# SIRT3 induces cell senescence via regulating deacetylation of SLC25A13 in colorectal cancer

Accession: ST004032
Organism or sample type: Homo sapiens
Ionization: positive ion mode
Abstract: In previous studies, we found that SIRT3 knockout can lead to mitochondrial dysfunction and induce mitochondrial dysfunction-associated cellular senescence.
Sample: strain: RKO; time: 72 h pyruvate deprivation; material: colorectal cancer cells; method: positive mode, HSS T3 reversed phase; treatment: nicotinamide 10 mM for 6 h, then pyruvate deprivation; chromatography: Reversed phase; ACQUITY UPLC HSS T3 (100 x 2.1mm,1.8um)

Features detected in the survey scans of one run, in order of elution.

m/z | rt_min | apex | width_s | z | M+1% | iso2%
448.243 | 11.54 | 8.0e5 | 4 | - | - | -
174.991 | 11.54 | 6.7e5 | 4 | - | - | -
469.160 | 11.54 | 6.5e5 | 4 | - | - | -
285.241 | 11.54 | 6.0e5 | 4 | - | - | -
798.535 | 11.54 | 5.3e5 | 12 | - | - | -
632.382 | 11.54 | 4.4e5 | 4 | - | - | -
741.555 | 11.54 | 4.4e5 | 15 | - | - | -
268.652 | 11.54 | 3.8e5 | 15 | - | - | -
835.599 | 11.54 | 3.5e5 | 12 | - | - | -
297.132 | 11.56 | 5.2e6 | 5 | 1 | 17 | -
269.246 | 11.56 | 1.8e6 | 14 | - | - | -
247.138 | 11.56 | 1.7e6 | 12 | - | - | -
133.064 | 11.56 | 1.7e6 | 5 | - | - | -
768.548 | 11.56 | 1.5e6 | 28 | - | - | -
187.999 | 11.56 | 1.2e6 | 15 | - | - | -
226.625 | 11.56 | 1.1e6 | 16 | 2 | 34 | -
316.283 | 11.56 | 8.1e5 | 4 | - | - | -
526.311 | 11.56 | 6.7e5 | 37 | - | - | -
248.139 | 11.56 | 6.5e5 | 18 | - | - | -
246.234 | 11.56 | 5.1e5 | 12 | - | - | -
703.507 | 11.56 | 3.9e5 | 19 | - | - | -
585.899 | 11.56 | 3.6e5 | 11 | - | - | -
253.215 | 11.56 | 3.3e5 | 29 | - | - | -
448.229 | 11.57 | 1.1e6 | 4 | - | - | -
450.259 | 11.57 | 6.3e5 | 15 | - | - | -
385.258 | 11.57 | 3.8e5 | 10 | - | - | -
352.791 | 11.57 | 3.3e5 | 19 | - | - | -
560.368 | 11.57 | 3.3e5 | 6 | - | - | -
265.251 | 11.59 | 4.9e6 | 13 | 1 | 22 | -
476.275 | 11.59 | 4.1e6 | 10 | 1 | 32 | -
528.306 | 11.59 | 1.4e6 | 30 | - | - | -
247.241 | 11.59 | 8.1e5 | 11 | - | - | -
173.095 | 11.59 | 7.3e5 | 4 | - | - | -
307.788 | 11.59 | 6.8e5 | 23 | - | - | -
330.244 | 11.59 | 6.8e5 | 24 | - | - | -
316.809 | 11.59 | 6.1e5 | 28 | - | - | -
512.359 | 11.59 | 5.3e5 | 13 | - | - | -
769.535 | 11.60 | 2.9e6 | 3 | - | - | -
796.565 | 11.60 | 2.8e6 | 3 | 1 | 54 | -
449.346 | 11.60 | 2.2e6 | 5 | - | - | -
751.507 | 11.60 | 1.9e6 | 4 | - | - | -
236.105 | 11.60 | 1.6e6 | 3 | - | - | -
439.761 | 11.60 | 1.3e6 | 6 | - | - | -
393.738 | 11.60 | 1.0e6 | 5 | - | - | -
365.337 | 11.60 | 9.6e5 | 3 | - | - | -
339.343 | 11.60 | 7.5e5 | 72 | - | - | -
247.640 | 11.60 | 5.2e5 | 14 | - | - | -
171.076 | 11.60 | 4.5e5 | 73 | - | - | -
281.246 | 11.60 | 4.1e5 | 10 | - | - | -
282.129 | 11.62 | 4.8e6 | 4 | 2 | 28 | -
789.463 | 11.62 | 2.5e6 | 4 | 1 | 44 | -
394.268 | 11.62 | 1.6e6 | 4 | - | - | -
506.262 | 11.62 | 1.6e6 | 6 | 1 | 28 | -
843.556 | 11.62 | 1.2e6 | 3 | - | - | -
245.110 | 11.62 | 1.1e6 | 3 | - | - | -
302.642 | 11.62 | 8.2e5 | 5 | - | - | -
813.542 | 11.62 | 4.7e5 | 61 | - | - | -
284.330 | 11.62 | 4.6e5 | 9 | - | - | -
533.340 | 11.62 | 4.5e5 | 26 | - | - | -
812.441 | 11.63 | 3.6e6 | 3 | 1 | 59 | -
935.604 | 11.63 | 2.0e6 | 3 | 1 | 53 | -
81.045 | 11.63 | 7.8e5 | 114 | - | - | -
117.075 | 11.63 | 5.0e5 | 3 | - | - | -
292.135 | 11.63 | 4.7e5 | 5 | - | - | -
264.586 | 11.63 | 4.2e5 | 4 | - | - | -
135.080 | 11.65 | 5.2e6 | 3 | 1 | 12 | -
492.306 | 11.65 | 3.8e6 | 18 | 1 | 34 | -
882.508 | 11.65 | 3.5e6 | 3 | 1 | 54 | -
311.256 | 11.65 | 3.3e6 | 5 | 1 | 18 | -
107.085 | 11.65 | 2.8e6 | 6 | - | - | -
866.476 | 11.65 | 2.6e6 | 3 | 1 | 52 | -
299.147 | 11.65 | 2.4e6 | 4 | - | - | -
229.239 | 11.65 | 2.3e6 | 6 | 2 | 33 | -
119.083 | 11.65 | 2.2e6 | 4 | - | - | -
904.489 | 11.65 | 2.0e6 | 5 | 1 | 56 | -
91.054 | 11.65 | 1.9e6 | 6 | - | - | -
255.581 | 11.65 | 1.7e6 | 5 | 2 | 36 | -
468.718 | 11.65 | 1.4e6 | 4 | - | - | -
557.317 | 11.65 | 7.3e5 | 7 | - | - | -
896.521 | 11.65 | 7.3e5 | 3 | - | - | -
251.236 | 11.65 | 7.3e5 | 13 | - | - | -
410.383 | 11.65 | 4.8e5 | 24 | - | - | -
846.438 | 11.66 | 4.2e6 | 4 | 1 | 45 | -
867.367 | 11.66 | 3.9e6 | 4 | - | - | -
531.271 | 11.66 | 2.5e6 | 4 | - | - | -
245.732 | 11.66 | 1.5e6 | 13 | - | - | -
397.199 | 11.66 | 1.5e6 | 4 | - | - | -
457.470 | 11.66 | 1.4e6 | 6 | 1 | 27 | -
501.496 | 11.66 | 1.3e6 | 4 | - | - | -
276.094 | 11.66 | 1.2e6 | 4 | - | - | -
295.116 | 11.66 | 1.1e6 | 3 | - | - | -
561.292 | 11.66 | 1.1e6 | 3 | - | - | -
584.316 | 11.66 | 1.1e6 | 5 | - | - | -
413.213 | 11.66 | 9.0e5 | 4 | - | - | -
413.715 | 11.66 | 8.4e5 | 3 | - | - | -
235.068 | 11.66 | 7.3e5 | 4 | - | - | -
488.357 | 11.66 | 6.5e5 | 11 | - | - | -
298.345 | 11.66 | 4.9e5 | 4 | - | - | -
111.044 | 11.66 | 4.1e5 | 3 | - | - | -
110.522 | 11.67 | 2.3e6 | 13 | - | - | -
336.155 | 11.67 | 2.2e6 | 4 | - | - | -
893.242 | 11.67 | 7.2e5 | 14 | - | - | -
748.545 | 11.67 | 7.1e5 | 21 | - | - | -
277.094 | 11.67 | 5.9e5 | 4 | - | - | -
308.220 | 11.67 | 4.4e5 | 3 | - | - | -
387.360 | 11.67 | 3.9e5 | 27 | - | - | -
338.340 | 11.69 | 3.4e6 | 53 | - | - | -
84.064 | 11.69 | 1.6e6 | 93 | - | - | -
504.304 | 11.69 | 1.0e6 | 14 | - | - | -
504.340 | 11.69 | 6.9e5 | 17 | - | - | -
99.512 | 11.69 | 4.8e5 | 14 | - | - | -
231.151 | 11.70 | 3.6e6 | 4 | - | - | -
256.226 | 11.70 | 2.8e6 | 5 | 1 | 18 | -
238.034 | 11.70 | 2.8e6 | 5 | - | - | -
184.072 | 11.70 | 2.5e6 | 7 | - | - | -
341.303 | 11.70 | 1.4e6 | 15 | 1 | 24 | -
278.208 | 11.70 | 5.2e5 | 4 | - | - | -
524.296 | 11.70 | 5.1e5 | 13 | - | - | -
494.354 | 11.70 | 4.7e5 | 10 | - | - | -
184.068 | 11.70 | 3.7e5 | 6 | - | - | -
529.309 | 11.70 | 3.4e5 | 11 | - | - | -
173.095 | 11.72 | 2.1e6 | 5 | - | - | -
468.439 | 11.72 | 1.9e6 | 4 | - | - | -
195.137 | 11.72 | 1.3e6 | 4 | - | - | -
308.039 | 11.72 | 5.7e5 | 32 | - | - | -
274.624 | 11.73 | 2.1e6 | 6 | - | - | -
549.371 | 11.73 | 1.3e6 | 17 | - | - | -
315.118 | 11.73 | 9.4e5 | 4 | - | - | -
512.333 | 11.73 | 4.5e5 | 4 | - | - | -
410.048 | 11.73 | 4.2e5 | 12 | - | - | -
110.522 | 11.75 | 3.1e6 | 32 | - | - | -
253.600 | 11.75 | 2.6e6 | 4 | - | - | -
274.114 | 11.75 | 1.8e6 | 4 | 2 | 25 | -
538.441 | 11.75 | 1.8e6 | 4 | - | - | -
420.761 | 11.75 | 5.9e5 | 6 | - | - | -
297.241 | 11.75 | 4.9e5 | 20 | - | - | -
165.982 | 11.75 | 4.5e5 | 26 | - | - | -
427.376 | 11.75 | 3.6e5 | 20 | - | - | -
281.246 | 11.75 | 3.4e5 | 12 | - | - | -
398.433 | 11.76 | 2.0e6 | 4 | - | - | -
236.163 | 11.76 | 1.4e6 | 4 | - | - | -
434.264 | 11.76 | 1.1e6 | 4 | - | - | -
903.541 | 11.76 | 9.0e5 | 4 | - | - | -
804.547 | 11.76 | 4.1e5 | 12 | - | - | -
506.358 | 11.78 | 5.0e6 | 13 | 1 | 27 | -
434.337 | 11.78 | 4.7e6 | 22 | 1 | 25 | -
548.368 | 11.78 | 4.6e6 | 19 | - | - | -
320.268 | 11.78 | 2.6e6 | 4 | 1 | 26 | -
84.508 | 11.78 | 2.5e6 | 25 | - | - | -
598.384 | 11.78 | 2.0e6 | 16 | 1 | 40 | -
288.252 | 11.78 | 7.3e5 | 3 | - | - | -
156.065 | 11.78 | 3.2e5 | 10 | - | - | -
270.278 | 11.79 | 1.7e6 | 14 | 1 | 23 | -
179.153 | 11.79 | 1.2e6 | 5 | - | - | -
440.275 | 11.79 | 9.8e5 | 3 | - | - | -
383.329 | 11.79 | 6.3e5 | 10 | - | - | -
456.306 | 11.79 | 4.7e5 | 3 | - | - | -
372.309 | 11.79 | 3.5e5 | 3 | - | - | -
140.070 | 11.79 | 3.4e5 | 12 | - | - | -
308.293 | 11.81 | 1.5e6 | 12 | - | - | -
288.768 | 11.81 | 1.1e6 | 4 | - | - | -
385.048 | 11.81 | 3.3e5 | 5 | - | - | -
104.107 | 11.82 | 1.3e6 | 12 | - | - | -
234.161 | 11.82 | 8.7e5 | 4 | - | - | -
385.272 | 11.82 | 7.1e5 | 5 | - | - | -
273.626 | 11.82 | 6.9e5 | 8 | - | - | -
209.189 | 11.82 | 3.8e5 | 6 | - | - | -
481.346 | 11.84 | 1.9e6 | 20 | - | - | -
352.319 | 11.84 | 6.5e5 | 7 | - | - | -
82.053 | 11.84 | 5.9e5 | 82 | - | - | -
987.635 | 11.85 | 5.0e6 | 5 | 1 | 58 | 18
522.283 | 11.85 | 9.7e5 | 5 | 2 | 34 | -
182.008 | 11.85 | 9.0e5 | 4 | - | - | -
123.579 | 11.85 | 6.9e5 | 7 | - | - | -
476.310 | 11.85 | 6.6e5 | 17 | - | - | -
97.514 | 11.85 | 4.5e5 | 13 | - | - | -
112.075 | 11.85 | 3.7e5 | 22 | - | - | -
532.277 | 11.87 | 2.7e6 | 6 | 1 | 27 | -
361.272 | 11.87 | 1.8e6 | 5 | - | - | -
521.281 | 11.87 | 1.7e6 | 6 | 2 | 52 | -
295.137 | 11.87 | 1.1e6 | 7 | 2 | 39 | -
995.603 | 11.87 | 1.1e6 | 4 | 1 | 59 | -
337.272 | 11.87 | 8.4e5 | 4 | - | - | -
265.267 | 11.87 | 7.1e5 | 5 | - | - | -
296.137 | 11.87 | 5.9e5 | 7 | - | - | -
584.291 | 11.87 | 5.9e5 | 8 | - | - | -
219.173 | 11.87 | 5.0e5 | 5 | - | - | -
90.091 | 11.87 | 4.5e5 | 30 | - | - | -
524.272 | 11.88 | 3.0e6 | 5 | 1 | 19 | -
104.107 | 11.88 | 1.4e6 | 16 | - | - | -
278.608 | 11.88 | 1.3e6 | 5 | - | - | -
485.501 | 11.90 | 4.2e6 | 5 | 1 | 36 | -
121.064 | 11.90 | 4.2e5 | 16 | - | - | -
738.502 | 11.90 | 3.8e5 | 17 | - | - | -
300.270 | 11.90 | 3.8e5 | 5 | - | - | -
130.521 | 11.90 | 3.7e5 | 5 | - | - | -
400.278 | 11.91 | 2.5e6 | 4 | 1 | 25 | -
244.226 | 11.91 | 2.2e6 | 4 | - | - | -
454.327 | 11.91 | 1.5e6 | 7 | 1 | 27 | -
548.272 | 11.91 | 1.5e6 | 4 | 1 | 31 | -
355.338 | 11.91 | 5.6e5 | 14 | - | - | -
101.060 | 11.91 | 3.7e5 | 5 | - | - | -
89.060 | 11.91 | 3.5e5 | 5 | - | - | -
395.361 | 11.91 | 3.4e5 | 7 | - | - | -
440.275 | 11.93 | 2.8e6 | 4 | 1 | 22 | -
290.608 | 11.93 | 7.9e5 | 5 | - | - | -
422.261 | 11.93 | 5.9e5 | 4 | - | - | -
364.355 | 11.93 | 4.8e5 | 6 | - | - | -
510.380 | 11.93 | 4.6e5 | 11 | - | - | -
837.614 | 11.93 | 3.9e5 | 5 | - | - | -
84.396 | 11.93 | 3.5e5 | 12 | - | - | -
312.111 | 11.94 | 1.0e6 | 4 | - | - | -
169.976 | 11.94 | 7.8e5 | 24 | - | - | -
376.316 | 11.94 | 7.2e5 | 11 | - | - | -
399.392 | 11.94 | 3.4e5 | 8 | - | - | -
170.096 | 11.96 | 3.6e6 | 4 | - | - | -
258.205 | 11.96 | 5.6e5 | 4 | - | - | -
129.127 | 11.96 | 5.6e5 | 7 | - | - | -
254.210 | 11.96 | 5.4e5 | 11 | - | - | -
256.226 | 11.96 | 4.5e5 | 10 | - | - | -
307.788 | 11.96 | 4.1e5 | 4 | - | - | -
354.335 | 11.97 | 2.4e6 | 15 | - | - | -
336.324 | 11.97 | 9.3e5 | 13 | - | - | -
493.374 | 11.97 | 7.0e5 | 18 | - | - | -
277.215 | 11.97 | 5.6e5 | 6 | - | - | -
407.383 | 11.99 | 4.3e6 | 5 | 1 | 29 | -
436.280 | 11.99 | 2.8e6 | 11 | 1 | 23 | -
195.101 | 11.99 | 1.4e6 | 4 | - | - | -
227.199 | 11.99 | 1.1e6 | 4 | - | - | -
421.108 | 11.99 | 3.9e5 | 8 | - | - | -
209.189 | 11.99 | 3.9e5 | 4 | - | - | -
224.163 | 11.99 | 3.8e5 | 8 | - | - | -
466.291 | 12.00 | 3.2e6 | 5 | 1 | 24 | -
529.309 | 12.00 | 2.5e6 | 5 | - | - | -
430.886 | 12.00 | 2.1e6 | 4 | - | - | -
590.318 | 12.00 | 2.0e6 | 6 | 1 | 34 | -
500.272 | 12.00 | 2.0e6 | 4 | 1 | 24 | -
432.883 | 12.00 | 1.6e6 | 4 | - | - | -
428.889 | 12.00 | 1.1e6 | 4 | - | - | -
530.355 | 12.00 | 6.8e5 | 15 | - | - | -
550.288 | 12.00 | 6.1e5 | 9 | - | - | -
287.632 | 12.00 | 5.6e5 | 4 | - | - | -
301.215 | 12.00 | 5.0e5 | 7 | - | - | -
526.310 | 12.00 | 3.6e5 | 6 | - | - | -
253.215 | 12.00 | 3.4e5 | 7 | - | - | -
250.177 | 12.00 | 3.3e5 | 10 | - | - | -
408.306 | 12.01 | 3.3e6 | 10 | 1 | 27 | -
431.382 | 12.01 | 2.0e6 | 7 | 1 | 26 | -
309.773 | 12.01 | 1.4e6 | 4 | - | - | -
214.179 | 12.01 | 9.1e5 | 11 | - | - | -
299.256 | 12.01 | 8.0e5 | 5 | - | - | -
311.631 | 12.01 | 7.6e5 | 5 | - | - | -
281.246 | 12.01 | 7.1e5 | 4 | - | - | -
266.608 | 12.01 | 6.8e5 | 7 | - | - | -
482.351 | 12.01 | 5.9e5 | 11 | - | - | -
209.153 | 12.03 | 5.2e6 | 9 | 1 | 11 | -
315.043 | 12.03 | 3.3e6 | 9 | 1 | 19 | 70
198.184 | 12.03 | 3.2e6 | 10 | 1 | 11 | -
208.169 | 12.03 | 3.0e6 | 10 | 1 | 16 | -
173.132 | 12.03 | 2.2e6 | 10 | - | - | -
399.356 | 12.03 | 1.7e6 | 6 | - | - | -
309.650 | 12.03 | 1.2e6 | 9 | 2 | 38 | -
163.147 | 12.03 | 1.1e6 | 12 | - | - | -
209.176 | 12.03 | 9.0e5 | 8 | - | - | -
356.314 | 12.03 | 6.9e5 | 4 | - | - | -
285.216 | 12.03 | 6.1e5 | 9 | - | - | -
181.158 | 12.03 | 5.4e5 | 10 | - | - | -
319.037 | 12.03 | 4.7e5 | 8 | - | - | -
369.296 | 12.03 | 4.5e5 | 8 | - | - | -
227.163 | 12.03 | 4.3e5 | 6 | - | - | -
131.085 | 12.03 | 4.2e5 | 8 | - | - | -
122.060 | 12.03 | 3.4e5 | 7 | - | - | -
244.189 | 12.04 | 4.1e6 | 11 | 1 | 14 | -
191.142 | 12.04 | 1.7e6 | 10 | - | - | -
193.158 | 12.04 | 1.6e6 | 9 | - | - | -
558.352 | 12.04 | 1.2e6 | 13 | - | - | -
211.168 | 12.04 | 1.1e6 | 9 | - | - | -
111.117 | 12.04 | 1.1e6 | 6 | - | - | -
242.174 | 12.04 | 7.9e5 | 11 | - | - | -
368.314 | 12.04 | 5.4e5 | 11 | - | - | -
383.329 | 12.04 | 4.7e5 | 9 | - | - | -
170.153 | 12.04 | 4.1e5 | 6 | - | - | -
121.101 | 12.04 | 3.2e5 | 14 | - | - | -
341.303 | 12.06 | 2.3e6 | 13 | - | - | -
365.318 | 12.06 | 5.1e5 | 6 | - | - | -
310.309 | 12.06 | 5.0e5 | 14 | - | - | -
566.318 | 12.07 | 1.6e6 | 4 | - | - | -
509.281 | 12.07 | 5.2e5 | 5 | - | - | -
741.555 | 12.07 | 4.9e5 | 34 | - | - | -
267.205 | 12.07 | 3.6e5 | 4 | - | - | -
289.137 | 12.09 | 2.0e6 | 11 | 2 | 38 | -
158.153 | 12.09 | 8.0e5 | 6 | - | - | -
520.278 | 12.09 | 7.5e5 | 7 | - | - | -
465.314 | 12.09 | 7.3e5 | 16 | - | - | -
99.014 | 12.09 | 5.3e5 | 14 | - | - | -
413.322 | 12.09 | 4.9e5 | 12 | - | - | -
506.309 | 12.09 | 4.9e5 | 10 | - | - | -
148.086 | 12.10 | 4.0e6 | 7 | - | - | -
407.753 | 12.10 | 1.6e6 | 18 | 2 | 56 | -
963.636 | 12.10 | 1.3e6 | 11 | 1 | 68 | -
130.533 | 12.10 | 8.4e5 | 12 | - | - | -
342.307 | 12.10 | 5.1e5 | 12 | - | - | -
98.014 | 12.10 | 5.0e5 | 8 | - | - | -
149.023 | 12.12 | 4.0e6 | 4 | - | - | -
279.158 | 12.12 | 2.4e6 | 5 | - | - | -
392.252 | 12.12 | 2.2e6 | 3 | - | - | -
414.234 | 12.12 | 1.1e6 | 3 | - | - | -
330.305 | 12.12 | 8.0e5 | 4 | - | - | -
370.330 | 12.12 | 7.9e5 | 4 | - | - | -
536.368 | 12.13 | 3.1e6 | 22 | 1 | 43 | -
84.507 | 12.13 | 2.5e6 | 17 | - | - | -
288.197 | 12.13 | 2.2e6 | 5 | - | - | -
270.241 | 12.13 | 8.6e5 | 3 | - | - | -
279.763 | 12.13 | 5.6e5 | 5 | - | - | -
91.505 | 12.13 | 4.9e5 | 17 | - | - | -
584.470 | 12.13 | 4.8e5 | 6 | - | - | -
507.361 | 12.13 | 3.8e5 | 12 | - | - | -
120.579 | 12.13 | 3.7e5 | 8 | - | - | -
307.261 | 12.15 | 5.3e6 | 6 | 1 | 25 | -
139.987 | 12.15 | 5.0e6 | 14 | - | - | -
84.508 | 12.15 | 4.6e6 | 26 | - | - | -
505.307 | 12.15 | 3.6e6 | 11 | - | - | -
280.262 | 12.15 | 3.0e6 | 5 | 1 | 26 | -
205.016 | 12.15 | 2.7e6 | 13 | - | - | -
542.319 | 12.15 | 2.6e6 | 8 | 1 | 21 | -
720.580 | 12.15 | 2.6e6 | 35 | - | - | -
343.786 | 12.15 | 2.5e6 | 13 | - | - | -
454.314 | 12.15 | 2.0e6 | 3 | - | - | -
111.522 | 12.15 | 1.6e6 | 14 | - | - | -
273.763 | 12.15 | 1.4e6 | 3 | - | - | -
156.990 | 12.15 | 1.4e6 | 11 | - | - | -
90.507 | 12.15 | 1.3e6 | 13 | - | - | -
513.533 | 12.15 | 1.1e6 | 8 | 1 | 40 | -
366.305 | 12.15 | 1.1e6 | 15 | - | - | -
705.582 | 12.15 | 9.6e5 | 15 | - | - | -
254.246 | 12.15 | 7.5e5 | 9 | - | - | -
110.520 | 12.15 | 7.4e5 | 8 | - | - | -
488.272 | 12.15 | 7.0e5 | 5 | - | - | -
342.276 | 12.15 | 7.0e5 | 8 | 2 | 60 | -
552.400 | 12.15 | 5.9e5 | 9 | - | - | -
183.009 | 12.15 | 5.7e5 | 15 | - | - | -
336.778 | 12.15 | 5.5e5 | 6 | - | - | -
158.985 | 12.15 | 5.3e5 | 12 | - | - | -
694.561 | 12.15 | 5.1e5 | 20 | - | - | -
748.609 | 12.15 | 4.6e5 | 16 | - | - | -
495.361 | 12.15 | 4.0e5 | 11 | - | - | -
87.174 | 12.15 | 3.7e5 | 16 | - | - | -
701.492 | 12.15 | 3.2e5 | 9 | - | - | -
272.199 | 12.16 | 5.1e6 | 3 | - | - | -
131.533 | 12.16 | 3.6e6 | 15 | - | - | -
689.555 | 12.16 | 1.7e6 | 18 | - | - | -
690.539 | 12.16 | 1.6e6 | 32 | - | - | -
132.531 | 12.16 | 1.4e6 | 15 | - | - | -
207.016 | 12.16 | 1.4e6 | 12 | - | - | -
181.014 | 12.16 | 1.4e6 | 15 | - | - | -
436.353 | 12.16 | 1.3e6 | 25 | - | - | -
701.555 | 12.16 | 1.2e6 | 18 | - | - | -
530.285 | 12.16 | 9.5e5 | 3 | - | - | -
677.491 | 12.16 | 9.0e5 | 26 | - | - | -
111.519 | 12.16 | 8.1e5 | 9 | - | - | -
121.023 | 12.16 | 7.9e5 | 12 | - | - | -
727.541 | 12.16 | 7.3e5 | 16 | - | - | -
163.990 | 12.16 | 7.1e5 | 12 | - | - | -
112.519 | 12.16 | 6.2e5 | 4 | - | - | -
813.543 | 12.16 | 6.1e5 | 10 | - | - | -
161.132 | 12.16 | 5.3e5 | 18 | - | - | -
757.617 | 12.16 | 5.3e5 | 15 | - | - | -
226.011 | 12.16 | 5.0e5 | 8 | - | - | -
276.267 | 12.16 | 4.6e5 | 18 | - | - | -
153.993 | 12.16 | 4.4e5 | 17 | - | - | -
81.170 | 12.16 | 3.8e5 | 8 | - | - | -
138.054 | 12.16 | 3.7e5 | 7 | - | - | -
112.519 | 12.16 | 3.3e5 | 7 | - | - | -
586.332 | 12.17 | 2.8e6 | 4 | 1 | 19 | -
352.289 | 12.17 | 2.5e6 | 12 | 2 | 47 | -
717.557 | 12.17 | 2.2e6 | 20 | - | - | -
769.589 | 12.17 | 2.1e6 | 26 | - | - | -
109.521 | 12.17 | 2.1e6 | 10 | - | - | -
742.570 | 12.17 | 1.9e6 | 26 | 1 | 54 | -
716.518 | 12.17 | 1.6e6 | 14 | - | - | -
776.551 | 12.17 | 1.5e6 | 10 | - | - | -
271.286 | 12.17 | 1.4e6 | 9 | 2 | 47 | -
324.324 | 12.17 | 1.1e6 | 10 | - | - | -
771.567 | 12.17 | 7.7e5 | 11 | - | - | -
737.575 | 12.17 | 7.1e5 | 10 | - | - | -
79.841 | 12.17 | 7.1e5 | 24 | - | - | -
209.012 | 12.17 | 5.9e5 | 16 | - | - | -
793.551 | 12.17 | 5.9e5 | 21 | - | - | -
733.608 | 12.17 | 5.5e5 | 10 | - | - | -
120.080 | 12.17 | 5.1e5 | 31 | - | - | -
813.679 | 12.17 | 4.9e5 | 13 | - | - | -
692.555 | 12.19 | 4.1e6 | 41 | 1 | 40 | -
524.369 | 12.19 | 3.8e6 | 15 | - | - | -
772.580 | 12.19 | 3.7e6 | 33 | - | - | -
792.585 | 12.19 | 3.5e6 | 34 | - | - | -
704.575 | 12.19 | 3.4e6 | 16 | - | - | -
731.602 | 12.19 | 3.1e6 | 24 | - | - | -
313.272 | 12.19 | 2.5e6 | 6 | 1 | 26 | -
766.532 | 12.19 | 2.1e6 | 21 | - | - | -
81.394 | 12.19 | 2.0e6 | 34 | - | - | -
